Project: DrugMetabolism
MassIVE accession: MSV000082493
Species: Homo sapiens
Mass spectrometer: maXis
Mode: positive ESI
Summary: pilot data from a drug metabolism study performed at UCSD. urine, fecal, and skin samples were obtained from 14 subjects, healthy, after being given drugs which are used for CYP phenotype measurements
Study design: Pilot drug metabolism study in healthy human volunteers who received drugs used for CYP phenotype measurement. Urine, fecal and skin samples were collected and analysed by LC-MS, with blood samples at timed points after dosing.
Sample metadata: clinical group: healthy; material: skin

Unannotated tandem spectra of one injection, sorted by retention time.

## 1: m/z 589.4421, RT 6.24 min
# 70-100%
117.0872
# 30-70%
115.1071 173.1506 175.1303 233.1729
# 10-30%
99.0758 115.0699 291.2145
# 0-10%
101.0910 116.1091 118.0909 166.1259 174.1513 176.1313 231.1969 349.2660 558.0140 586.0384 586.3602 586.4416 587.4341 589.4438

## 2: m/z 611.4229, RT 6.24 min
# 70-100%
611.4251
# 0-10%
87.0376 89.0533 124.0730 133.0811 157.1200 173.1524 177.1058 212.1300 214.1531 215.1596 231.2048 423.3690 425.3802 439.2457 597.1753 599.4600 600.9353 607.4956 608.3865 608.9439 609.4628

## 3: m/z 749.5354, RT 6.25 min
# 70-100%
117.0873 157.1190 233.1720
# 30-70%
87.0366 108.0812 115.0709 175.1277 262.1975 367.1118 401.2857 445.3152 731.5086 745.8513 746.5140 747.5438
# 10-30%
137.1030 176.1365 291.2124 367.2633 745.5180 746.2143 746.3294

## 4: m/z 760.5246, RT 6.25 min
# 70-100%
117.0864 175.1305 233.1729
# 30-70%
108.0815 137.1034 262.1940
# 10-30%
87.0381 99.0761 101.0904 115.0709 157.1212 166.1253 195.1465 200.1199 204.1527 291.2164 320.2386 349.2555 367.2662 425.3120 757.5338
# 0-10%
159.1349

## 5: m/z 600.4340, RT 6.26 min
# 70-100%
173.1511 214.1532
# 30-70%
81.0253 115.1072 117.0871 185.1327 231.1914 243.1756
# 10-30%
174.1526 175.1268 233.1717 272.1989 301.2166 429.2854 600.4351
# 0-10%
101.0918 232.2025 289.2372 347.2842 369.2662 427.3043 543.3837

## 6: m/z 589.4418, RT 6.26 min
# 70-100%
117.0862
# 30-70%
115.1071 173.1509 175.1308
# 10-30%
99.0753 101.0908 233.1735
# 0-10%
115.0703 116.1096 118.0902 133.0832 135.1009 145.1224 174.1511 176.1337 231.1943 234.1774 291.2153 310.3086 349.2637 407.3012 586.0438

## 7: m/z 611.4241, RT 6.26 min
# 70-100%
611.4232
# 0-10%
81.0263 115.1058 117.0853 119.0486 124.0762 133.0788 173.1541 185.1319 214.1542 221.1361 231.1929 232.0807 233.1523 243.1703 429.2909 545.3741 600.4265 608.4867 608.8892 608.9389 609.4548

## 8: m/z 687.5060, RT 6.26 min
# 70-100%
687.4958
# 0-10%
101.0928 108.0819 115.0688 117.0873 133.0846 157.1204 158.1189 185.1938 189.0954 229.1458 273.2063 273.2451 371.2231 411.3681 547.3402 622.4159 648.4034 656.4635 684.9705 685.4592 685.5233

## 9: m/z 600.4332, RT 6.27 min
# 70-100%
173.1515 214.1546
# 30-70%
81.0257 115.1079 117.0868 185.1323 243.1738
# 10-30%
174.1523 175.1312 231.1934 233.1749 272.1965 289.2364 369.2614 429.2857 600.4325
# 0-10%
99.0775 272.7007 301.2157 347.2785 371.2423 487.3336

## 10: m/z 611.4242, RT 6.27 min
# 70-100%
611.4233
# 0-10%
75.0207 89.0531 115.1065 116.1099 133.0861 173.1513 174.1550 185.1327 199.1205 214.1565 233.1765 243.1772 423.3623 600.9400 601.4313 608.4734 608.9330 609.4459 609.5012 609.9228

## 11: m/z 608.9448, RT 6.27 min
# 70-100%
115.1064 173.1544 608.9420
# 30-70%
85.0939 117.0873 166.1232 195.1198 214.1603 231.1957 255.1553 272.1932 600.9327 601.4238 605.4449 605.4821
# 10-30%
115.0742 232.2017 553.9447 563.2753 589.4399 606.4158 607.4064

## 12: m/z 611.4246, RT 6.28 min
# 70-100%
611.4238
# 0-10%
83.0853 89.0563 101.0910 115.1059 117.0873 133.0827 173.1526 185.1294 214.1490 243.1768 272.1983 276.1500 423.3646 441.2693 600.9270 601.4216 608.4550 608.8875 608.9417 609.4365 609.5035
